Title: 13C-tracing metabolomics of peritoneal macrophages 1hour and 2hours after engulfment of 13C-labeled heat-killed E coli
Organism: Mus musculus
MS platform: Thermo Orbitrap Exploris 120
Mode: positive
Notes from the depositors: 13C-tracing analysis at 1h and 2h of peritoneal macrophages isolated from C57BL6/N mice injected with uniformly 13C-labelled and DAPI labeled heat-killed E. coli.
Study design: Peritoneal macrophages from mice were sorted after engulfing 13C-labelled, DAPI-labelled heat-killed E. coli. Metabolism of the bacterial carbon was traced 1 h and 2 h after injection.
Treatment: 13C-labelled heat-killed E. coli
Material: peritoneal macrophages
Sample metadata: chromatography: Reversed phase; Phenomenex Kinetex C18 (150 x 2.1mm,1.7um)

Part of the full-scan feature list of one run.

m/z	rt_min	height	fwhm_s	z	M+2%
118.528	0.02	2.2e5	6	-	-
68.993	0.03	1.3e5	4	-	-
141.114	0.04	2.7e5	2	-	-
99.531	0.06	2.8e5	6	-	-
111.020	0.07	9.9e5	2	-	-
102.034	0.07	5.7e5	4	-	-
89.008	0.07	1.6e5	26	-	-
109.522	0.07	7.1e4	24	-	-
98.014	0.08	3.2e5	27	-	-
118.528	0.11	1.6e5	11	-	-
101.012	0.12	5.2e4	4	-	-
110.020	0.12	9.8e5	4	-	-
119.086	0.13	2.0e5	4	-	-
102.034	0.14	4.9e5	3	-	-
100.014	0.17	1.7e5	24	-	-
112.018	0.17	6.1e5	12	-	-
110.020	0.18	8.8e5	2	-	-
184.986	0.18	3.9e5	9	-	-
101.011	0.18	6.0e4	7	-	-
81.521	0.19	9.1e5	2	-	-
101.509	0.19	1.4e5	27	-	-
113.017	0.19	1.1e5	28	-	-
139.988	0.19	5.0e4	28	-	-
90.507	0.20	5.6e5	29	-	-
186.981	0.20	1.7e5	29	-	-
111.522	0.20	1.4e5	29	-	-
161.970	0.20	7.8e4	28	-	-
110.020	0.21	8.9e5	3	-	-
78.999	0.21	6.0e4	27	-	-
140.996	0.21	6.6e4	29	-	-
99.531	0.21	3.1e5	21	-	-
112.520	0.22	6.5e4	7	-	-
100.510	0.22	9.8e5	5	-	-
81.521	0.22	9.1e5	3	-	-
184.986	0.22	4.2e5	15	-	-
119.528	0.23	9.2e4	29	-	-
70.013	0.23	3.6e5	15	-	-
91.505	0.24	1.9e5	30	-	-
108.518	0.24	1.1e5	26	-	-
176.972	0.26	4.9e5	11	-	-
112.520	0.26	5.9e4	3	-	-
81.521	0.27	9.1e5	3	-	-
110.020	0.27	9.0e5	2	-	-
68.994	0.27	7.2e4	21	-	-
149.956	0.28	9.3e4	22	-	-
186.956	0.30	7.5e5	9	-	-
112.018	0.30	6.1e5	5	-	-
102.034	0.30	5.2e5	11	-	-
118.086	0.30	1.7e5	5	-	-
110.020	0.30	9.2e5	2	-	-
176.972	0.30	5.2e5	1	-	-
148.977	0.30	2.4e5	8	-	-
156.991	0.30	1.1e5	28	-	-
101.012	0.30	5.4e4	5	-	-
202.078	0.30	7.5e5	3	-	-
282.910	0.30	5.9e4	22	-	-
112.018	0.32	5.5e5	8	-	-
303.884	0.32	8.7e4	23	-	-
117.960	0.32	7.3e4	26	-	-
141.114	0.32	2.9e5	22	-	-
118.086	0.32	1.8e5	13	-	-
100.510	0.35	9.0e5	8	-	-
176.972	0.35	5.6e5	3	-	-
128.951	0.35	1.8e5	14	-	-
254.949	0.35	4.8e4	24	-	-
148.977	0.35	2.5e5	1	-	-
101.012	0.36	5.9e4	5	-	-
146.961	0.36	6.8e4	22	-	-
81.521	0.37	8.8e5	2	-	-
112.520	0.38	6.4e4	3	-	-
176.972	0.38	5.5e5	3	1	-
102.034	0.38	5.2e5	6	-	-
148.977	0.38	2.5e5	6	-	-
81.521	0.39	9.5e5	1	-	-
119.086	0.39	2.0e5	18	-	-
236.939	0.40	7.8e4	25	-	-
159.969	0.42	3.0e5	11	-	-
81.521	0.43	9.0e5	3	-	-
110.020	0.43	8.8e5	5	-	-
171.993	0.44	3.6e5	26	1	-
176.972	0.45	5.7e5	4	-	-
102.034	0.45	4.7e5	2	-	-
219.019	0.45	5.5e4	22	-	-
227.983	0.45	5.2e4	21	-	-
184.986	0.46	3.4e5	2	-	-
186.956	0.46	8.3e5	16	-	-
148.977	0.47	2.5e5	1	-	-
141.114	0.47	2.7e5	3	-	-
159.962	0.48	5.7e4	24	-	-
148.977	0.48	2.6e5	2	-	-
130.967	0.48	2.5e5	26	-	-
102.034	0.48	4.9e5	2	-	-
156.966	0.48	1.6e5	24	-	-
184.961	0.48	6.1e4	25	-	-
199.988	0.49	3.1e5	27	-	-
141.114	0.49	2.8e5	5	-	-
110.020	0.50	8.7e5	2	-	-
176.972	0.50	5.9e5	4	1	-
201.008	0.50	3.2e5	27	-	-
204.967	0.50	1.2e5	25	-	-
128.951	0.51	2.0e5	13	-	-
169.977	0.51	1.1e5	26	-	-
101.012	0.51	5.0e4	3	-	-
110.020	0.52	8.5e5	3	-	-
112.018	0.52	4.6e5	3	-	-
79.018	0.52	5.9e5	5	-	-
70.013	0.52	4.7e5	11	-	-
118.528	0.52	1.6e5	15	-	-
246.789	0.53	6.6e4	2	3	-
206.619	0.53	5.0e4	2	-	-
142.590	0.54	2.8e5	2	-	-
138.108	0.54	1.2e5	3	-	-
216.632	0.54	7.4e4	2	-	-
168.444	0.54	7.3e4	2	-	-
97.534	0.54	5.5e4	2	-	-
202.629	0.54	4.9e4	2	-	-
103.561	0.54	6.5e5	2	-	-
82.022	0.54	3.8e5	2	-	-
111.550	0.54	3.4e5	2	-	-
156.593	0.54	3.3e5	2	2	-
250.961	0.54	2.2e5	2	-	-
333.003	0.54	2.0e5	2	1	25
90.028	0.54	1.6e5	2	-	-
129.594	0.54	1.2e5	2	-	-
170.066	0.54	1.1e5	2	-	-
227.944	0.54	1.0e5	2	-	-
70.514	0.54	9.6e4	2	-	-
82.019	0.54	9.4e4	2	-	-
309.987	0.54	9.4e4	1	-	-
255.939	0.54	9.1e4	1	-	-
310.170	0.54	8.6e4	2	-	-
307.954	0.54	7.0e4	1	-	-
220.202	0.54	6.3e4	2	-	-
262.913	0.54	6.0e4	2	-	-
219.023	0.54	5.3e4	2	-	-
141.007	0.54	4.8e4	2	-	-
152.036	0.55	1.1e6	2	1	7
94.547	0.55	1.1e6	2	-	-
242.000	0.55	1.0e6	2	-	-
239.967	0.55	8.4e5	2	1	12
265.016	0.55	7.0e5	1	1	34
110.542	0.55	6.8e5	2	-	-
88.023	0.55	6.8e5	2	-	-
169.046	0.55	6.6e5	2	1	14
71.529	0.55	5.5e5	1	-	-
100.025	0.55	5.4e5	2	-	-
84.960	0.55	4.8e5	2	-	-
257.977	0.55	4.8e5	2	1	15
72.028	0.55	4.7e5	1	-	-
84.038	0.55	4.4e5	2	-	-
92.522	0.55	4.2e5	2	-	-
102.536	0.55	4.0e5	2	-	-
97.992	0.55	4.0e5	2	-	-
141.051	0.55	3.7e5	2	1	17
243.000	0.55	3.4e5	1	-	-
243.997	0.55	3.2e5	2	1	-
111.010	0.55	2.9e5	2	-	-
91.045	0.55	2.8e5	2	-	-
99.034	0.55	2.6e5	2	-	-
244.947	0.55	2.4e5	2	-	-
103.552	0.55	2.3e5	2	-	-
100.033	0.55	2.3e5	2	-	-
91.025	0.55	2.2e5	2	-	-
96.553	0.55	2.0e5	2	-	-
119.086	0.55	2.0e5	5	-	-
216.951	0.55	1.8e5	2	-	-
255.944	0.55	1.7e5	1	-	-
166.114	0.55	1.7e5	2	-	-
168.051	0.55	1.6e5	2	-	-
82.040	0.55	1.5e5	1	-	-
113.084	0.55	1.4e5	2	-	-
103.051	0.55	1.4e5	2	-	-
136.008	0.55	1.3e5	1	-	-
92.043	0.55	1.3e5	2	-	-
95.546	0.55	1.3e5	2	-	-
104.542	0.55	1.2e5	2	-	-
162.007	0.55	1.2e5	1	-	-
225.987	0.55	1.1e5	2	-	-
79.519	0.55	1.0e5	2	-	-
71.531	0.55	1.0e5	2	-	-
280.993	0.55	1.0e5	2	-	-
75.032	0.55	1.0e5	2	-	-
218.984	0.55	9.7e4	2	-	-
80.034	0.55	9.6e4	2	-	-
234.961	0.55	9.5e4	1	-	-
127.003	0.55	9.5e4	2	-	-
325.965	0.55	9.1e4	2	-	-
283.026	0.55	8.9e4	1	-	-
224.990	0.55	8.8e4	2	-	-
260.924	0.55	8.5e4	2	-	-
260.010	0.55	8.2e4	1	-	-
101.528	0.55	8.2e4	2	-	-
147.516	0.55	8.0e4	2	-	-
198.940	0.55	7.8e4	1	-	-
164.067	0.55	7.6e4	2	-	-
139.527	0.55	7.6e4	2	-	-
348.980	0.55	7.2e4	2	-	-
184.028	0.55	6.1e4	1	-	-
114.558	0.55	5.6e4	1	-	-
140.962	0.55	5.6e4	2	-	-
